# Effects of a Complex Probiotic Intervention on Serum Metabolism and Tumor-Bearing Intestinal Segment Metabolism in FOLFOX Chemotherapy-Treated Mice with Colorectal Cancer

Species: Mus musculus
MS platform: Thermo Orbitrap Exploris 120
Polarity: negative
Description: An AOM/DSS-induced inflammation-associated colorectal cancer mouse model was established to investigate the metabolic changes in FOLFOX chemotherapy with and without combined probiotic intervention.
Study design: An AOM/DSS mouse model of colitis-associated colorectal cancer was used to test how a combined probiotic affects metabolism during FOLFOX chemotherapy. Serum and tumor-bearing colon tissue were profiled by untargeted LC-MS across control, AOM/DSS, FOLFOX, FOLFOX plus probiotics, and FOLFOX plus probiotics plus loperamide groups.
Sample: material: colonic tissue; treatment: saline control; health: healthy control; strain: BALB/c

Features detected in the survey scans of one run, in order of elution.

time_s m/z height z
42 257.174 1.5e5 -
42 367.098 1.9e6 1
42 389.268 1.7e6 1
42 225.112 1.3e6 1
42 151.060 1.3e6 -
42 439.231 9.7e5 1
42 315.082 5.6e5 -
42 449.289 5.2e5 -
42 152.986 5.1e5 -
42 304.102 2.7e5 -
42 474.305 2.4e5 -
42 191.001 2.1e5 -
42 667.319 2.0e5 -
42 920.549 1.5e5 -
42 960.579 1.4e5 -
43 511.302 1.5e6 1
43 819.549 9.1e5 1
43 392.118 8.3e5 -
43 764.546 7.9e5 1
43 793.535 5.8e5 1
43 934.561 3.3e5 -
43 446.274 2.7e5 -
43 580.310 2.5e5 -
43 872.596 2.4e5 -
43 478.282 2.1e5 -
43 279.079 2.0e5 -
43 471.257 1.9e5 -
44 846.577 8.7e5 1
44 260.040 8.7e5 1
44 293.050 8.2e5 -
44 844.565 6.9e5 1
44 416.154 3.1e5 -
44 868.566 2.8e5 -
44 923.594 2.7e5 1
44 163.112 2.0e5 -
44 320.097 2.0e5 -
44 893.560 1.8e5 -
44 624.518 1.8e5 -
44 650.292 1.7e5 -
44 205.028 1.6e6 -
